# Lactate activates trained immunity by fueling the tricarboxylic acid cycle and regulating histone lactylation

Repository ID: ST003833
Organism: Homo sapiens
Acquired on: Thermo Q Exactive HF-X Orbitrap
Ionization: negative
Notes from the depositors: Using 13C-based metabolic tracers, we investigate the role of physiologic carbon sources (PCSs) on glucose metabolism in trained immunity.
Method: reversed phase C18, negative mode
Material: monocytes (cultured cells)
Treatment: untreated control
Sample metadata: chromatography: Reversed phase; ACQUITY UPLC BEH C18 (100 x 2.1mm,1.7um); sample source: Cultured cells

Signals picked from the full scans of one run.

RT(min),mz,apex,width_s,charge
3.69,274.039,1.5e4,4,1
3.69,259.076,9.2e3,4,-
3.70,217.995,1.6e4,4,1
3.70,159.103,1.1e4,5,-
3.70,245.060,7.9e3,5,-
3.71,245.013,5.1e3,4,-
3.72,241.108,7.0e3,11,-
3.72,161.046,3.2e4,2,-
3.72,220.065,1.5e4,9,-
3.72,331.134,1.4e4,3,1
3.72,230.050,1.2e4,4,-
3.72,231.078,6.4e3,3,-
3.72,191.108,4.5e3,5,-
3.73,191.020,2.2e4,5,-
3.73,169.087,1.6e4,4,1
3.73,185.113,4.7e3,4,-
3.74,323.089,4.1e4,3,1
3.74,246.044,3.1e4,4,1
3.74,182.094,1.6e4,3,-
3.74,343.996,9.1e3,4,-
3.74,330.919,8.6e3,8,-
3.74,193.051,6.5e3,5,-
3.74,219.053,5.6e3,3,-
3.74,339.928,5.2e3,7,-
3.74,252.055,4.9e3,6,-
3.74,364.108,3.8e3,7,-
3.75,316.087,1.3e4,7,-
3.75,296.118,9.3e3,3,-
3.75,188.039,7.3e3,4,-
3.75,394.120,6.9e3,3,-
3.75,312.909,4.3e3,6,-
3.75,244.065,4.0e3,4,-
3.75,256.050,3.8e3,7,-
3.76,332.118,5.3e3,6,-
3.76,347.093,4.6e3,4,-
3.77,232.029,2.3e4,6,1
3.77,209.119,1.5e4,4,1
3.77,306.029,1.2e4,3,-
3.77,249.100,1.0e4,11,-
3.78,187.117,2.1e4,1,-
3.78,187.861,2.0e4,4,-
3.78,253.108,2.0e4,4,1
3.78,203.002,1.5e4,3,1
3.78,273.055,5.0e3,4,-
3.78,207.067,4.7e3,4,-
3.78,216.034,5.1e4,4,1
3.78,206.083,5.0e4,4,1
3.78,162.840,5.0e4,2,-
3.79,184.098,4.3e4,1,-
3.79,161.046,3.0e4,4,-
3.79,215.113,6.4e3,4,-
3.79,151.062,4.8e3,10,-
3.79,306.102,3.8e3,4,-
3.80,239.998,1.1e4,3,-
3.80,225.023,9.8e3,3,-
3.81,162.840,5.1e4,2,-
3.81,155.072,4.0e3,19,-
3.82,225.114,1.0e4,8,1
3.82,228.034,9.0e3,3,-
3.82,210.000,3.8e3,4,-
3.82,321.121,3.8e3,7,-
3.83,287.108,5.0e3,4,-
3.83,309.971,4.1e3,4,-
3.83,321.095,3.9e3,3,-
3.84,383.193,5.5e3,4,-
3.84,269.076,3.9e3,3,-
3.85,311.928,5.4e3,4,-
3.85,252.086,5.3e3,4,-
3.85,223.098,3.9e3,5,-
3.85,162.840,5.3e4,3,-
3.86,238.870,5.6e4,8,-
3.86,313.925,5.0e3,4,-
3.86,291.102,5.0e3,4,-
3.87,270.096,5.0e3,4,-
3.88,161.046,3.0e4,5,-
3.88,162.840,5.3e4,2,-
3.88,243.045,9.4e3,3,-
3.88,255.124,5.8e3,4,-
3.88,279.081,5.2e3,4,-
3.88,194.083,5.0e3,5,-
3.88,313.051,4.2e3,4,-
3.88,229.108,3.8e3,5,-
3.89,260.060,2.8e4,3,1
3.89,262.854,4.1e3,42,-
3.89,230.013,3.8e3,3,-
3.89,161.046,2.9e4,1,-
3.89,288.092,1.6e4,3,1
3.89,243.124,1.2e4,5,1
3.89,294.102,9.6e3,4,-
3.89,292.087,6.6e3,6,-
3.89,199.134,4.4e3,6,-
3.90,160.843,5.6e4,10,-
3.90,162.840,5.4e4,3,-
3.90,218.964,9.0e3,50,-
3.90,293.151,5.9e3,3,-
3.90,253.108,5.8e3,4,-
3.92,161.046,2.9e4,2,-
3.92,196.895,6.2e3,49,-
3.92,160.843,4.9e4,2,-
3.92,295.040,4.0e4,3,1
3.92,317.082,1.2e4,4,-
3.92,320.887,1.2e4,49,-
3.92,281.151,4.8e3,3,-
3.92,340.836,4.2e3,15,-
3.93,201.114,2.2e4,4,1
3.93,304.915,5.4e3,43,-
3.94,230.882,1.2e4,49,-
3.94,272.883,6.7e3,40,-
3.94,151.062,6.1e3,7,-
3.94,359.126,4.8e3,3,-
3.95,162.840,5.2e4,2,-
3.95,190.992,6.6e3,15,-
3.96,274.076,1.1e4,4,1
3.96,226.120,7.5e3,4,-
3.96,292.892,5.5e3,48,-
3.97,308.150,2.2e4,3,1
3.97,318.179,1.8e4,3,1
3.97,330.102,1.3e4,8,1
3.97,335.169,1.0e4,3,-
3.97,243.045,5.3e3,3,-
3.97,300.193,5.0e3,3,-
3.97,242.013,4.5e3,4,-
3.99,302.152,5.4e3,4,-
4.00,216.078,5.6e3,4,-
4.00,262.039,2.5e4,3,1
4.01,276.092,1.2e4,9,-
4.01,237.077,5.7e3,11,-
4.02,230.050,3.8e3,3,-
4.03,257.094,1.6e4,3,1
4.03,181.088,8.5e3,5,-
4.04,175.098,1.5e4,3,1
4.04,213.964,1.0e4,4,-
4.04,303.066,4.5e3,6,-
4.05,161.046,3.4e4,5,-
4.05,294.056,1.8e4,3,1
4.05,330.204,1.1e4,4,1
4.05,332.118,5.0e3,3,-
4.06,172.098,1.3e4,5,1
4.06,273.055,5.5e3,3,-
4.07,259.022,7.3e3,3,-
4.08,151.027,1.9e4,8,-
4.08,215.529,8.9e3,3,-
4.08,302.107,8.3e3,3,-
4.08,303.060,4.5e3,3,-
4.08,273.092,4.2e3,4,-
4.09,162.840,5.4e4,9,-
4.09,232.065,2.2e4,3,1
4.09,227.113,1.5e4,3,-
4.09,258.044,1.1e4,3,-
4.09,174.093,7.5e3,3,-
4.09,233.094,5.4e3,4,-
4.09,254.053,3.9e3,3,-
4.09,275.104,1.0e4,3,1
4.09,286.070,5.0e3,3,-
4.09,151.062,4.4e3,4,-
4.10,182.046,2.6e4,6,1
4.10,288.092,6.3e3,4,-
4.11,278.107,9.8e3,9,1
4.11,259.112,5.1e3,3,-
4.12,161.046,3.0e4,3,-
4.12,309.113,1.7e4,3,1
4.12,217.109,5.0e3,4,-
4.12,224.006,4.6e3,3,-
4.13,364.144,5.3e3,4,-
4.14,272.060,5.1e3,3,-
4.14,151.062,4.7e3,6,-
4.15,162.840,5.6e4,4,-
4.16,304.123,2.1e4,4,1
4.16,271.985,1.3e4,3,-
4.16,188.007,1.2e4,3,-
4.16,270.081,5.7e3,4,-
4.16,304.081,5.0e3,3,-
4.16,254.995,4.5e3,2,-
4.16,327.136,5.2e3,3,-
4.16,340.189,5.0e3,6,-
4.18,243.172,2.5e4,3,1
4.18,260.104,8.3e3,3,1
4.19,263.140,4.7e4,3,1
4.19,300.055,4.3e3,4,-
4.22,172.098,3.1e4,4,1
4.22,308.864,4.7e3,63,-
4.22,243.045,3.6e4,3,1
4.22,172.041,2.0e4,4,1
4.22,225.114,7.1e3,8,-
4.22,238.913,3.8e3,46,-
4.23,253.018,2.4e4,3,1
4.23,364.117,4.8e3,4,-
4.24,212.916,1.8e4,185,-
4.24,181.088,7.3e3,9,-
4.24,179.108,5.6e3,3,-
4.24,151.062,4.7e3,2,-
4.24,216.088,3.8e3,4,-
4.26,189.932,4.3e3,33,-
4.27,332.118,9.0e3,7,-
4.27,184.877,4.3e3,49,-
4.27,388.875,4.0e3,20,-
4.28,229.128,1.2e4,3,1
4.29,244.065,3.1e4,4,-
4.29,187.861,2.6e4,29,-
4.29,160.843,5.8e4,4,-
4.29,206.083,1.4e4,4,-
4.29,155.072,3.9e3,5,-
4.30,296.060,1.1e4,3,1
4.30,200.130,4.2e3,3,-
4.30,239.093,3.8e3,10,-
4.31,226.109,3.0e4,5,1
4.31,232.065,1.6e4,3,1
4.31,238.109,6.7e3,4,-
4.32,192.067,6.9e3,4,-
4.32,300.055,6.4e3,3,-
4.32,151.062,5.2e3,6,-
4.33,243.045,3.2e4,3,1
4.33,236.060,9.5e3,4,-
4.33,255.124,8.6e3,3,-
4.33,324.127,4.4e3,4,-
4.33,351.146,4.1e3,3,-
4.33,187.861,2.6e4,5,-
4.33,204.016,4.3e3,3,-
4.33,211.134,3.8e3,4,-
4.34,200.093,5.5e3,14,-
4.35,296.083,3.3e4,3,1
4.35,245.060,5.0e3,2,-
4.35,396.008,4.7e3,3,-
4.35,359.126,1.4e4,3,1
4.35,359.079,1.2e4,3,1
4.35,288.092,6.8e3,4,-
4.35,223.098,5.7e3,4,-
4.35,357.062,5.5e3,3,-
4.36,274.076,4.6e4,7,1
4.37,178.950,3.9e3,63,-
4.37,175.098,1.4e4,4,1
4.37,390.171,4.2e3,3,-
4.38,168.104,5.3e3,3,-
4.38,151.062,4.4e3,2,-
4.39,245.151,1.3e4,3,1
4.39,223.084,1.0e4,3,-
4.39,191.995,1.0e4,25,-
4.39,224.077,4.8e3,3,-
4.40,303.139,9.5e3,3,-
4.40,258.045,5.1e3,4,-
4.41,238.871,4.3e4,12,-
4.41,268.029,2.6e4,3,-
4.42,161.046,3.1e4,7,-
4.42,151.062,4.8e3,2,-
4.42,168.837,4.2e3,56,-
4.42,374.176,2.1e4,3,1
4.43,344.948,1.8e4,4,-
4.43,151.041,1.6e4,6,1
4.44,243.172,5.4e4,4,1
4.44,346.945,3.0e4,3,1
4.44,356.974,2.7e4,3,1
4.44,354.977,2.4e4,3,1
4.44,373.964,7.5e3,3,-
4.44,371.967,6.7e3,3,-
4.44,368.093,4.7e3,4,-
4.44,263.140,4.7e3,4,-
4.44,265.109,4.3e3,4,-
4.44,311.159,4.2e3,3,-
4.45,236.097,2.4e4,1,-
4.46,257.061,1.1e4,3,-
4.47,232.065,2.0e4,3,-
4.47,228.125,4.2e3,3,-
4.47,187.861,3.1e4,3,-
4.47,303.139,2.5e4,3,1
4.47,272.060,5.1e3,3,-
4.49,270.042,8.2e3,3,-
4.49,366.134,7.7e3,3,-
4.49,304.084,6.2e3,3,-
4.50,287.032,1.2e4,3,-
4.50,321.075,5.3e3,3,-
4.50,373.159,4.3e3,3,-
4.50,205.087,4.2e3,5,-
4.51,283.167,6.4e3,4,-
4.51,151.062,4.7e3,5,-
4.51,163.077,4.2e3,4,-
4.51,261.135,4.2e3,4,-
4.52,187.861,3.2e4,4,-
4.52,204.067,1.1e4,3,-
4.52,195.103,3.8e3,4,-
4.52,199.098,9.8e3,14,-
4.52,253.109,5.9e3,4,-
4.55,360.113,5.8e3,4,-
4.55,260.060,5.2e3,3,-
4.55,151.062,5.0e3,2,-
4.55,230.050,4.9e3,2,-
4.55,243.124,4.5e3,5,-
4.55,234.081,6.0e3,3,-
4.56,178.051,3.1e4,5,1
4.56,213.077,9.6e3,3,-
4.56,234.078,3.9e3,9,-
4.58,297.099,6.4e3,4,-
4.58,170.834,5.1e3,100,-
4.58,256.065,5.1e3,3,-
4.58,187.862,4.0e4,6,-
4.58,377.148,2.1e4,4,1
4.58,376.140,2.0e4,3,-
4.58,276.092,1.6e4,4,1
4.58,323.077,1.0e4,4,-
4.58,274.081,6.6e3,3,-
4.58,211.098,5.1e3,4,-
4.58,214.880,4.6e3,63,-
4.60,238.871,3.8e4,9,-
4.60,179.108,5.1e3,3,-
4.61,334.178,3.9e3,2,-
4.62,179.072,6.0e3,4,-
4.63,261.044,9.6e3,4,-
4.63,151.062,6.0e3,8,-
4.63,245.008,4.8e3,3,-
4.65,171.103,1.8e4,18,-
4.65,243.172,1.8e4,3,1
4.65,244.065,5.0e4,3,1
4.65,260.093,3.1e4,4,1
4.67,183.103,1.2e4,4,1
4.67,225.008,6.3e3,3,-
4.67,272.097,5.8e3,4,-
4.69,330.102,1.2e4,6,1
4.69,272.060,1.1e4,3,-
4.71,264.882,4.7e3,133,-
4.71,159.030,5.9e3,167,-
4.71,208.098,5.8e3,4,-
4.71,207.013,5.7e3,4,-
4.71,280.144,4.3e3,3,-
4.72,159.980,4.8e3,221,-
4.72,299.071,4.1e3,4,-
4.73,231.124,8.1e3,4,-
4.74,230.050,3.0e4,3,1
4.74,290.107,1.8e4,4,1
4.74,236.039,4.0e3,3,-
4.75,225.008,6.7e3,3,-
4.75,199.007,5.8e4,1,-
4.75,171.103,3.8e4,8,1
4.75,208.985,1.5e4,12,-
4.75,194.046,1.0e4,3,-
4.75,167.035,6.5e3,20,-
4.75,250.112,6.0e3,3,-
4.76,288.092,2.6e4,4,1
4.76,304.123,1.3e4,4,1
4.76,256.065,6.9e3,3,-
4.77,342.102,5.3e3,4,-
4.77,197.021,4.3e3,3,-
4.77,173.119,1.2e4,4,-
4.78,300.193,5.3e4,3,1
4.78,356.113,5.7e3,3,-
4.79,158.979,3.4e4,306,1
4.79,296.118,6.4e3,5,-
4.79,238.871,3.5e4,56,-
4.79,301.087,1.1e4,4,-
4.79,306.139,6.2e3,4,-
4.81,243.124,4.1e3,8,-
4.81,174.057,4.1e3,4,-
4.82,208.098,6.0e3,3,-
4.82,360.113,3.9e3,3,-
4.83,280.123,6.4e3,11,-
4.83,169.088,2.5e4,4,1
4.83,314.107,6.1e3,4,-
4.84,260.097,1.4e4,4,1
4.85,187.861,3.4e4,4,-
4.85,167.022,1.1e4,21,-
4.85,258.081,2.3e4,3,1
4.86,265.066,1.5e4,3,1
4.86,202.055,7.0e3,2,-
4.87,151.062,5.6e3,8,-
4.87,325.094,8.4e3,3,1
4.87,229.018,4.2e3,3,-
4.90,255.124,6.2e3,4,-
4.90,245.046,6.0e3,6,-
4.90,287.108,6.0e3,3,-
4.91,220.854,1.1e4,199,-
4.92,333.008,7.9e3,3,-
4.92,238.058,7.3e3,3,-
4.92,222.851,7.2e3,139,-
4.92,302.107,6.1e3,5,-
4.92,310.134,4.3e3,4,-
4.93,161.046,3.6e4,18,-
4.93,328.123,1.5e4,3,1
4.93,365.939,6.4e3,6,-
4.94,170.871,1.3e4,207,-
4.94,219.103,4.8e3,4,-
4.94,237.114,7.4e3,3,1
4.94,151.062,4.4e3,4,-
4.95,337.124,3.9e3,4,-
4.97,250.112,5.4e3,3,-
4.98,239.872,1.8e4,52,-
4.98,367.936,6.0e3,6,-
4.98,394.120,3.9e3,3,-
4.99,277.156,1.4e4,4,1
4.99,227.129,9.7e3,4,-
4.99,372.150,4.9e3,4,-
5.00,258.081,1.1e4,4,-
5.00,337.039,4.4e3,4,-
5.01,155.108,7.0e3,3,-
5.01,235.098,6.3e3,4,-
5.02,305.126,1.8e4,6,1
5.02,363.019,5.3e3,3,-
5.02,276.092,4.6e3,4,-
5.02,183.103,1.2e4,4,1
5.02,284.079,7.9e3,3,-
5.03,167.022,1.3e4,2,-
5.03,229.051,1.0e4,6,-
5.03,151.062,5.1e3,5,-
